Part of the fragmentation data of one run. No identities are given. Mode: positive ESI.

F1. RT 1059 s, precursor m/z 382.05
mz	intensity %
319.1985	4
335.3040	3
336.1157	3
337.0824	3
346.1387	5
347.0773	3
363.1330	12
364.1112	23
364.9784	100

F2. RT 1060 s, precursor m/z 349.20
mz	intensity %
151.0341	3
249.2385	3
257.1542	3
271.1002	3
285.1071	4
287.2318	4
289.0029	4
303.1189	15
305.2066	5
313.1144	13
321.1724	5
330.2380	3
331.1494	100
332.0893	4

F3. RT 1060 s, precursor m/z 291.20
mz	intensity %
150.9982	6
162.9979	18
189.0318	6
197.0649	38
207.1386	24
217.1217	6
231.0882	12
235.1669	7
245.0501	16
247.0592	7
255.0832	7
263.0660	7
273.1170	100
274.1473	8

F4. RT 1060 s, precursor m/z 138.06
mz	intensity %
82.0744	5
95.0359	21
96.0254	100
96.8807	59
109.0307	17
110.1148	19
111.0279	3
120.1015	51
121.0207	16

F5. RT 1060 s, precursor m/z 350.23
mz	intensity %
234.1660	5
263.1302	5
287.1199	58
290.2895	7
296.3172	6
304.1682	8
305.1637	27
306.2782	7
307.0878	5
314.1376	12
315.3265	8
318.2443	4
332.1493	100
333.0276	45

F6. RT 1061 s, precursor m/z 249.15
mz	intensity %
179.1063	4
185.1749	4
187.0939	7
189.1193	12
191.1285	4
193.0438	5
203.0776	25
205.1316	5
207.0310	9
213.1051	9
217.0974	4
221.1258	12
231.0353	100
249.1473	20

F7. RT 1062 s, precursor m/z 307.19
mz	intensity %
203.1389	3
233.1215	5
243.1617	5
245.2198	5
247.1560	7
249.1411	5
261.2133	23
264.9279	3
271.1341	17
275.1149	4
277.1337	3
279.0959	8
289.0840	100
290.1442	8

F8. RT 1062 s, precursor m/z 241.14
mz	intensity %
121.0413	22
134.9887	23
163.1624	9
169.1584	2
176.9337	3
181.0550	28
183.1098	2
195.0451	11
196.0782	3
199.0521	9
205.0641	60
213.0776	10
223.0322	100
224.1226	5

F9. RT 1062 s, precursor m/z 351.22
mz	intensity %
191.1939	3
224.1763	9
277.0490	4
287.0657	11
288.2385	5
291.0471	4
296.9976	3
305.1284	13
306.0493	5
307.2306	4
315.0968	15
323.2438	3
333.0876	100
333.7643	10

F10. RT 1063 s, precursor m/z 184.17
mz	intensity %
69.9185	8
85.9604	3
99.9735	4
102.0300	3
110.0130	6
111.9637	100
123.9962	8
128.1465	20
138.1096	3
142.0207	14
155.9792	2
166.0830	33

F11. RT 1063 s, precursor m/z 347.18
mz	intensity %
214.1930	3
227.2617	10
249.1021	4
283.2000	6
285.1230	5
287.1119	10
289.1269	4
301.2253	13
302.1135	4
303.1837	8
311.1926	16
315.1060	3
318.9316	4
329.0520	100

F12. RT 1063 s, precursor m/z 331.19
mz	intensity %
163.0940	2
233.2094	4
239.0268	3
253.1440	3
267.1024	6
269.1410	2
271.1945	4
277.0246	3
285.0909	15
287.0643	7
288.9764	3
295.1936	17
303.1798	4
313.1150	100

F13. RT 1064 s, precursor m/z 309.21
mz	intensity %
215.1661	5
231.2522	4
245.1525	6
247.0053	4
249.1164	7
255.0038	3
263.1271	14
267.1566	4
273.1532	15
277.0957	5
281.2617	4
290.1350	4
291.0934	100
292.1069	6

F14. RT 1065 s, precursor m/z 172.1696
mz	intensity %
59.9901	3
116.0267	40
130.0789	100
154.0521	3
157.1253	2

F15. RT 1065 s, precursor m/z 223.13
mz	intensity %
100.8906	13
136.9785	20
149.0114	4
151.0856	6
162.9922	91
167.0463	4
172.0578	11
177.0359	43
179.0793	4
181.0153	11
186.9947	5
195.1734	9
204.1163	5
205.0471	100

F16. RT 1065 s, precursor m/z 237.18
mz	intensity %
123.1348	3
163.1142	5
165.0526	13
167.1721	3
177.0677	8
181.1395	5
190.9989	10
195.0586	8
201.1895	5
205.0616	6
209.1211	7
219.0323	100
220.0567	3
222.1481	4

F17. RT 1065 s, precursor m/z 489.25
mz	intensity %
361.3236	6
425.1257	11
427.1483	5
429.1263	4
433.1948	4
435.1834	7
443.2116	12
444.0795	5
445.1678	4
453.0645	26
461.0388	4
470.1838	22
471.0564	100
472.0687	8

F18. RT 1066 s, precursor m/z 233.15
mz	intensity %
108.9254	15
121.0216	7
149.0337	15
159.1338	19
161.0373	10
173.0721	13
175.1280	8
176.9732	8
187.0134	15
189.0545	13
191.0934	33
205.0203	17
215.0671	100
216.0289	7

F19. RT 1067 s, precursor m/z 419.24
mz	intensity %
243.2106	6
291.1077	82
292.0566	9
313.2185	4
359.0499	9
373.1559	13
375.0720	7
383.0814	23
389.0201	4
391.1066	4
401.0701	100
402.2425	9
403.9760	13
405.0358	5

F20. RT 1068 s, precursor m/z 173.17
mz	intensity %
59.9225	1
116.1269	13
117.0480	1
131.1436	3
173.1738	100

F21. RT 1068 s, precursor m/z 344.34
mz	intensity %
172.0943	100
173.1426	95
217.0047	2
270.8875	4
280.2268	3
281.1115	3
282.1867	3
284.2190	5
299.0073	3
301.2669	2
308.1340	3
309.0760	4
326.1064	45
327.1232	11

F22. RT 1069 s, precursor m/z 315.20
mz	intensity %
147.1083	5
187.0930	4
213.1900	3
227.2111	4
229.1391	4
237.1576	3
241.0911	15
255.2058	8
269.1471	18
271.2658	4
273.0863	4
279.1601	8
287.0757	8
297.1108	100

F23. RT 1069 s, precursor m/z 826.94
mz	intensity %
382.3416	20
480.3339	25
539.2457	27
695.8362	29
703.2658	28
751.2117	29
752.0591	32
764.4562	33
779.3454	22
790.2591	33
796.1346	26
804.2539	25
808.2898	100
809.1246	37

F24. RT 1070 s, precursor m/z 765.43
mz	intensity %
346.2245	5
372.9541	9
430.3173	6
656.2264	5
665.1859	6
693.3771	6
704.6639	5
711.1512	34
719.2252	10
729.2590	22
729.9003	5
747.2322	100
748.4523	7
755.7161	6

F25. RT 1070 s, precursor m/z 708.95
mz	intensity %
405.3118	14
481.4512	16
569.1078	21
595.1222	16
629.1354	17
651.4873	27
654.9072	26
665.0651	23
672.3416	36
673.2142	15
677.0089	20
681.3140	24
690.4164	76
691.1119	100

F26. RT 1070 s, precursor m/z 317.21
mz	intensity %
215.1893	5
225.1882	5
241.1806	4
243.1071	5
253.2278	5
255.0863	8
257.0708	7
271.1333	23
273.2411	10
275.1140	7
281.2477	10
285.0603	6
289.2249	6
299.1052	100

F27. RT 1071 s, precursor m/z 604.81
mz	intensity %
458.8409	10
476.4524	12
477.2331	9
540.9421	12
559.1794	12
560.2845	8
561.1949	34
563.4563	11
568.1784	11
568.7064	9
569.2503	12
572.4629	10
586.2089	79
587.1605	100

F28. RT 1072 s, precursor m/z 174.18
mz	intensity %
61.0257	4
116.0083	15
116.9947	39
118.0373	45
130.0701	63
131.0229	100
132.1071	85
156.0490	7

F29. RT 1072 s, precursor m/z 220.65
mz	intensity %
160.9945	14
163.1324	9
165.0538	17
174.0693	16
175.0520	23
176.1718	11
176.9703	12
178.0785	19
179.1360	28
192.0615	27
193.0427	28
202.0297	79
203.0965	100
204.0058	18

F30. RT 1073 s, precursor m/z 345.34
mz	intensity %
172.1225	29
173.1545	49
174.1659	36
226.1197	66
247.1940	6
253.1677	5
281.1843	6
285.0152	5
299.0502	10
301.1211	7
309.0991	17
317.1570	5
327.0907	100
328.1243	6

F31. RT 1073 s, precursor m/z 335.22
mz	intensity %
205.1235	4
207.1036	3
208.1034	4
229.2586	3
257.2564	3
271.1826	10
273.0950	3
275.2639	5
289.0812	18
291.2591	3
299.1302	21
303.0560	3
307.1344	7
317.1029	100

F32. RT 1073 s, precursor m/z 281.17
mz	intensity %
193.1510	4
211.1119	4
217.1725	8
219.0484	4
221.0777	10
223.0400	5
235.1016	23
237.1222	4
239.1142	6
245.1840	11
253.2034	7
263.0768	100
264.1934	6
266.1578	3

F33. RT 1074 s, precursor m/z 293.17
mz	intensity %
193.0184	3
205.1967	2
210.9777	3
219.1738	15
220.1186	4
229.1234	4
233.1340	3
247.1133	13
251.0279	3
257.0617	7
261.1189	3
265.1860	5
275.1345	100
276.1281	5

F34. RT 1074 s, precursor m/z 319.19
mz	intensity %
158.9222	3
215.0704	3
241.1676	3
245.1854	4
255.2330	4
257.0945	4
259.1961	7
261.1646	5
273.0803	16
275.1494	3
276.9884	6
283.1258	14
291.1675	5
301.1014	100

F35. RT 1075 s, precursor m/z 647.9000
mz	intensity %
519.4515	14
520.2781	10
552.0986	11
567.4243	11
584.1772	11
590.3643	10
593.2076	11
602.9703	34
611.2256	15
612.3596	21
613.0905	14
619.2637	13
629.1456	100
630.1475	41

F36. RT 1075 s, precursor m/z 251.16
mz	intensity %
122.9376	3
173.1051	5
175.0774	5
177.1731	4
191.0468	8
193.1743	4
195.0916	5
201.1874	29
205.0622	17
207.0418	8
209.1079	13
215.1070	6
223.1633	6
233.1179	100

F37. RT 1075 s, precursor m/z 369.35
mz	intensity %
172.1877	27
267.0523	3
291.1401	3
293.0214	4
295.1558	4
306.9787	3
309.1821	4
323.2097	9
325.1063	3
333.0392	16
337.0269	5
351.1691	100
351.8316	6
352.3896	4

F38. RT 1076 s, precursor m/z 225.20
mz	intensity %
95.0517	4
100.0018	100
108.9071	4
123.1278	3
136.9077	4
143.0630	5
164.9888	9
179.1315	8
183.0111	5
189.1476	5
197.1552	6
207.0766	57
208.0674	6
210.0830	5

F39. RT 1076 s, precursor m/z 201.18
mz	intensity %
83.0480	7
108.9457	10
130.9281	2
144.9986	6
157.0658	3
159.0519	11
164.9496	44
169.1320	6
173.0470	13
183.0507	100

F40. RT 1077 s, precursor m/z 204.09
mz	intensity %
125.9146	70
138.0222	14
144.0215	6
158.0324	2
160.1244	4
161.0619	3
162.1238	5
163.1690	3
167.9697	37
176.0767	9
185.9810	100
186.9635	3
195.0247	2

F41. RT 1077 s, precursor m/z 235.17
mz	intensity %
161.0394	5
163.1200	11
165.0801	7
172.9666	6
175.0408	19
177.0708	12
179.1369	32
189.0709	26
191.0456	46
193.0259	14
199.1107	13
207.2188	9
217.1134	100
220.1943	5

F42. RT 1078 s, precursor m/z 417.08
mz	intensity %
289.0833	5
323.1127	4
325.0265	3
357.2433	3
371.1069	10
373.1064	4
373.8927	4
381.1569	9
387.2524	11
388.2054	3
398.2577	15
399.1534	42
402.0648	100
403.1444	24

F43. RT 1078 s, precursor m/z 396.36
mz	intensity %
172.1614	7
225.2387	100
268.2467	6
314.0924	3
333.1633	13
334.2710	5
335.3225	4
336.1804	4
350.1223	6
351.0500	18
360.0273	7
361.0229	4
378.0759	50
379.0438	21

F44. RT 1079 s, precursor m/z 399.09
mz	intensity %
253.1759	4
293.2152	2
327.1317	3
335.1036	5
336.2534	4
337.0971	2
339.1729	3
353.1051	14
354.1240	6
355.1460	6
363.0792	9
367.1341	2
380.2871	14
381.0753	100

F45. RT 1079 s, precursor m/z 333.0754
mz	intensity %
245.3048	4
269.1258	6
271.1474	11
273.0979	9
287.1286	23
288.1121	4
297.1596	16
301.1788	4
305.0952	11
314.2441	15
315.1607	100

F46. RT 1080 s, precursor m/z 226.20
mz	intensity %
83.9649	4
99.9367	100
100.9959	76
143.1693	6
144.0761	4
166.0130	3
180.0014	6
181.1093	4
183.9494	3
190.1143	3
198.0410	5
208.0130	32
208.9131	7

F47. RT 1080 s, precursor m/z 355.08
mz	intensity %
209.2013	4
231.0158	3
256.0659	3
264.9619	2
309.1854	17
311.2573	4
313.1681	3
319.1706	16
323.0695	3
325.3013	3
327.1853	4
336.2439	12
337.0879	100
338.0921	3

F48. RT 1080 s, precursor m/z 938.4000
mz	intensity %
483.1320	12
542.3038	25
657.2802	15
658.3376	19
739.4602	15
840.2101	6
874.7087	38
878.0767	28
891.2592	30
893.4808	17
902.5508	28
905.9167	5
919.2837	83
919.9446	100

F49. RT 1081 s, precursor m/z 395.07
mz	intensity %
134.9744	8
150.9470	8
163.1393	12
168.9773	9
189.2056	5
190.0536	8
217.0940	7
249.1694	5
267.1757	100
331.1908	7
349.0102	11
359.1648	12
376.1589	9
377.0081	51

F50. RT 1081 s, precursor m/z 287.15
mz	intensity %
113.0011	6
197.0989	6
199.1036	5
222.9820	3
225.1309	5
227.1519	10
229.2037	7
231.0065	6
241.2411	10
245.0377	8
251.2031	8
254.8399	13
259.0521	6
269.1086	100

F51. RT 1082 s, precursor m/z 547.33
mz	intensity %
215.2190	20
233.1751	14
251.2733	12
261.2266	10
419.1243	12
420.1804	7
453.2749	7
493.3386	8
501.3912	12
502.1656	15
511.2710	20
528.3581	13
529.1613	100
530.1664	12

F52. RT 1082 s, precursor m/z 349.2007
mz	intensity %
222.2534	3
267.1549	3
270.9886	4
285.1525	6
289.1378	3
291.2849	3
295.2831	3
303.1204	14
305.3293	4
313.1439	19
317.2237	3
321.1784	4
331.1055	100
332.1844	4

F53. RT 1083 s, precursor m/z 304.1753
mz	intensity %
112.9927	76
227.0171	3
244.0799	4
248.1169	4
258.1391	8
259.0720	4
260.2238	3
262.1973	2
267.3254	2
276.2265	3
283.7321	3
285.1325	13
286.1371	41
286.8476	100

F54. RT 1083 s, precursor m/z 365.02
mz	intensity %
124.9802	21
201.9502	7
220.1582	12
237.1341	5
248.1259	11
305.1327	9
306.9806	18
319.1214	15
322.9675	12
328.1944	8
329.1031	19
346.1401	35
347.0550	100
348.1605	5

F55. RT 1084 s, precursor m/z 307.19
mz	intensity %
229.1012	4
233.1347	3
245.2260	8
247.2513	6
249.1867	4
253.1124	5
261.1575	17
263.1114	7
265.0896	6
271.1456	18
275.1592	5
279.1446	8
289.1584	100
289.9638	3

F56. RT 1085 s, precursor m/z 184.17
mz	intensity %
70.0397	5
85.9363	96
102.0250	8
109.9570	9
111.9585	100
124.0342	11
128.0639	26
137.9810	9
141.9544	36
142.8893	10
156.0535	11
166.0957	55
167.1660	8
168.9691	5

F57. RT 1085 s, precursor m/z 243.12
mz	intensity %
112.9505	4
155.0678	3
173.1947	4
183.1587	7
187.0277	8
196.9335	9
198.0682	4
199.1494	3
201.1945	14
207.0217	8
211.0827	6
215.2180	12
225.0427	100
226.1410	7

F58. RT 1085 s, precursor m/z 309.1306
mz	intensity %
223.2178	9
234.9784	9
250.1693	9
251.1454	7
263.1541	8
264.0597	16
265.2434	13
266.2097	9
268.0507	15
274.3003	13
281.1288	6
291.2738	60
292.1278	100
293.0613	14

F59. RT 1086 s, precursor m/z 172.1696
mz	intensity %
59.9061	3
116.0154	42
130.0618	100
154.0340	2

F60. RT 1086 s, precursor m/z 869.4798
mz	intensity %
444.3967	6
450.2433	9
454.1549	5
468.2292	8
629.0632	6
631.3485	8
646.1745	7
647.4498	6
655.3578	11
664.3318	20
673.4352	23
833.3499	17
841.3196	15
851.3011	100

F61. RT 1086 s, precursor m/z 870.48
mz	intensity %
468.3734	14
606.2308	11
647.1923	11
655.3946	10
656.5524	11
664.3750	10
673.3843	12
674.5383	19
834.3448	12
835.3790	12
841.4548	10
842.3088	11
851.4471	43
852.4210	100

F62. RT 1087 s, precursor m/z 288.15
mz	intensity %
112.9583	7
174.0826	6
204.2440	11
228.1243	18
230.0870	7
232.2136	5
242.1693	19
243.2065	9
244.1851	8
246.1551	9
247.0680	6
255.9393	10
270.1399	100
270.9760	18

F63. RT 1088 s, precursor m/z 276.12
mz	intensity %
137.0285	6
163.0817	7
167.9398	5
202.0426	8
205.1269	5
216.1213	20
230.1996	15
232.1727	7
234.0722	7
240.1821	12
248.2200	21
257.1898	12
258.0938	100
259.1806	7

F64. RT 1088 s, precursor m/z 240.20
mz	intensity %
128.1186	19
130.0795	100
180.0529	2
187.1096	13
194.0763	2
195.1827	2
198.0456	3
205.0540	6
212.1014	3
222.0858	28
223.0952	40

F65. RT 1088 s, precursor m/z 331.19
mz	intensity %
203.0897	3
257.1040	3
267.0939	9
269.0643	4
275.2221	3
285.1504	12
286.2163	3
287.1682	4
289.2514	3
295.1358	12
299.1669	4
303.2239	3
313.1496	100
314.1830	4

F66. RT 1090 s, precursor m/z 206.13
mz	intensity %
80.9881	11
93.0174	8
95.0081	14
97.0221	14
99.9862	10
106.9829	11
109.0553	7
111.0254	11
113.9794	7
135.0443	87
153.0697	100
170.0899	67
178.1576	18
188.0721	39

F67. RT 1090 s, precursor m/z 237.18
mz	intensity %
147.0721	10
149.1567	9
151.0644	5
152.9748	3
163.0399	4
164.9612	10
177.0509	10
180.9888	4
191.0480	12
195.0302	8
201.1340	7
209.2297	7
219.1026	100
219.9393	3

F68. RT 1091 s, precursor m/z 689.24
mz	intensity %
357.2681	14
561.2666	20
589.2682	8
590.9508	13
615.1963	10
625.1705	19
635.3533	12
642.3195	16
644.5200	11
645.4435	12
652.5457	31
653.1533	17
670.2731	37
671.1634	100

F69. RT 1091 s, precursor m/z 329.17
mz	intensity %
185.1231	3
251.2089	4
255.2815	4
264.9088	5
269.0459	9
273.0636	4
283.1879	32
284.1171	7
285.1274	5
287.3316	3
293.1178	14
297.1062	24
301.0991	6
311.1360	100

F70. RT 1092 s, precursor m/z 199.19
mz	intensity %
69.0361	8
81.8768	10
84.0961	11
98.0131	8
106.9473	11
113.9521	11
122.0015	14
153.1147	8
155.0702	8
157.0872	38
163.1688	38
171.0678	26
181.0437	100
182.1040	24

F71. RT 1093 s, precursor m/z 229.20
mz	intensity %
99.0403	3
130.0422	68
131.0932	100
186.9737	4
200.9918	3
211.0432	12

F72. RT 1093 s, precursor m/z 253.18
mz	intensity %
125.0007	5
143.0367	4
147.1240	3
189.1881	4
191.0811	4
193.1850	10
197.0911	8
203.1445	5
207.0695	15
211.1221	8
217.0463	12
225.0933	9
235.1108	100
236.0837	6

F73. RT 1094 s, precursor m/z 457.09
mz	intensity %
275.1415	11
283.0204	6
293.0445	18
311.1591	10
315.0883	12
329.1302	41
330.1411	10
393.0757	7
410.0143	5
411.2451	10
413.2449	5
421.1199	28
438.0592	14
439.0073	100

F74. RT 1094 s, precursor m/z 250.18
mz	intensity %
176.0038	3
190.0653	7
190.9731	4
192.1895	5
194.1010	4
203.9568	11
204.9354	3
206.0952	9
206.8810	6
208.1713	13
214.0525	7
232.0706	100
233.0050	12
242.7329	3

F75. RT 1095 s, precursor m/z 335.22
mz	intensity %
211.2487	2
253.2238	3
256.9502	3
271.1424	3
273.1544	3
275.2166	8
277.1846	2
279.1071	4
289.1119	20
291.1746	2
299.0961	18
307.1316	3
317.1759	100
318.0810	4

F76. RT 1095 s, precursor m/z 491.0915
mz	intensity %
327.1492	9
345.0389	15
363.2137	21
398.2252	7
409.1706	8
427.1093	9
429.2035	7
430.2863	18
445.2912	20
447.2414	13
455.0772	29
472.7534	100
473.2789	50
474.1025	9

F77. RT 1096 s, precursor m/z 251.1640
mz	intensity %
135.0312	3
187.1333	5
189.0811	3
191.0804	4
193.0523	4
195.0797	4
201.1711	3
205.0752	24
207.0607	3
209.0921	6
215.1470	10
223.0990	8
233.0802	100
234.0697	4

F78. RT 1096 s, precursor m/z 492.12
mz	intensity %
337.1599	32
429.2392	14
431.4170	11
439.0530	14
446.1201	10
446.9960	45
447.8693	22
455.2253	11
456.1161	23
473.1266	51
473.6546	22
474.1919	100
475.0295	51
483.5297	10

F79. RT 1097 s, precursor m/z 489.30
mz	intensity %
360.9781	7
369.2947	5
371.0887	6
397.1353	8
415.1499	12
425.1373	8
429.2151	42
430.2538	7
435.3052	5
443.1403	11
444.1807	5
445.2007	7
453.1644	24
471.1280	100

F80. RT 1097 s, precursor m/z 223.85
mz	intensity %
149.0900	8
150.9918	8
162.9611	89
164.0613	16
164.9346	20
166.9901	9
177.0666	30
178.0132	11
180.1963	9
181.0848	7
182.9309	17
195.1713	13
205.0083	100
205.9711	26

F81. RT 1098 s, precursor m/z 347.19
mz	intensity %
209.1763	4
247.1033	4
263.1799	3
265.1542	6
283.1817	6
285.1311	3
287.1328	4
301.2446	14
305.1115	6
311.2290	12
319.0645	4
329.1500	100
330.1643	4
347.1942	3

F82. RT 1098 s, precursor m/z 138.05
mz	intensity %
53.0420	2
56.0462	3
69.0207	10
82.0194	6
92.9485	5
95.0220	9
95.9793	100
96.9417	52
110.0758	22
111.0826	2
119.9505	22
120.9459	7

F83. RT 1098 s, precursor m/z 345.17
mz	intensity %
160.8804	4
217.2244	8
226.2233	5
265.0854	12
271.2036	7
281.2174	8
283.1790	4
285.1528	8
299.1485	22
302.7841	4
309.1712	20
317.1079	7
327.0865	100
327.9955	6

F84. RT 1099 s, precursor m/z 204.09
mz	intensity %
125.9161	60
138.0732	11
144.0825	4
148.1395	3
158.0688	4
161.0901	4
162.0231	3
167.9357	40
176.0578	11
186.0191	100
187.0047	2

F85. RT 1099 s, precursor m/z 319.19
mz	intensity %
205.2308	2
235.0749	3
245.1208	5
255.0839	6
257.1964	3
259.1406	6
261.1048	3
269.2191	2
273.1753	12
275.0995	3
277.0433	3
283.1908	13
290.9856	6
301.0647	100

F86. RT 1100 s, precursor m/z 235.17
mz	intensity %
82.9154	6
161.0724	9
163.0553	7
175.0943	16
177.1066	7
179.0882	45
189.0902	18
190.1248	5
191.0356	9
193.0997	14
199.2255	8
207.0843	14
217.0836	100
220.0666	9

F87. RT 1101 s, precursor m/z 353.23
mz	intensity %
237.2226	4
271.3156	3
281.1042	3
289.1906	4
290.1836	4
293.3318	4
307.2281	11
308.1400	8
309.2183	6
317.1569	21
325.0526	9
334.2402	4
335.1012	100
336.1821	8

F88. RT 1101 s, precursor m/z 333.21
mz	intensity %
175.1151	3
217.0319	3
269.1256	9
271.1082	6
273.1613	5
287.1401	27
288.2010	3
288.9991	7
291.0772	3
297.1709	26
301.1583	4
305.1417	9
315.1026	100
316.2651	4

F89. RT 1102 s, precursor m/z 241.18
mz	intensity %
108.0601	4
125.0647	9
167.1188	5
177.1703	29
181.0787	5
183.1510	4
185.0587	3
195.0064	16
199.1663	4
205.1227	13
213.0496	6
223.0643	100
223.9554	5
226.1299	4

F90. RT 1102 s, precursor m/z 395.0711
mz	intensity %
123.0706	5
151.0261	18
161.1524	4
164.9187	5
167.0365	6
169.0937	38
189.1113	5
193.1072	6
197.1260	5
235.1245	28
253.0763	26
267.0993	100
376.1470	6
377.2028	23

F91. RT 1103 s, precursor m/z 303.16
mz	intensity %
201.0606	9
203.0302	15
225.1273	7
227.0594	14
239.1561	8
243.1299	17
245.1159	31
257.0799	30
259.1032	10
261.1029	55
267.2105	15
275.1613	11
285.1167	100
286.0263	7

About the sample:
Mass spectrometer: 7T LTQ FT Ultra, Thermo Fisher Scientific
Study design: Dissolved organic matter in reef seawater was profiled to test how sponge metabolism changes its composition. Seawater entering (inhalant) and exiting (exhalent) two Caribbean sponge species was compared with off reef seawater.
Run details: method: reverse phase LC, positive ESI, FT-ICR; run type: pooled QC
Study: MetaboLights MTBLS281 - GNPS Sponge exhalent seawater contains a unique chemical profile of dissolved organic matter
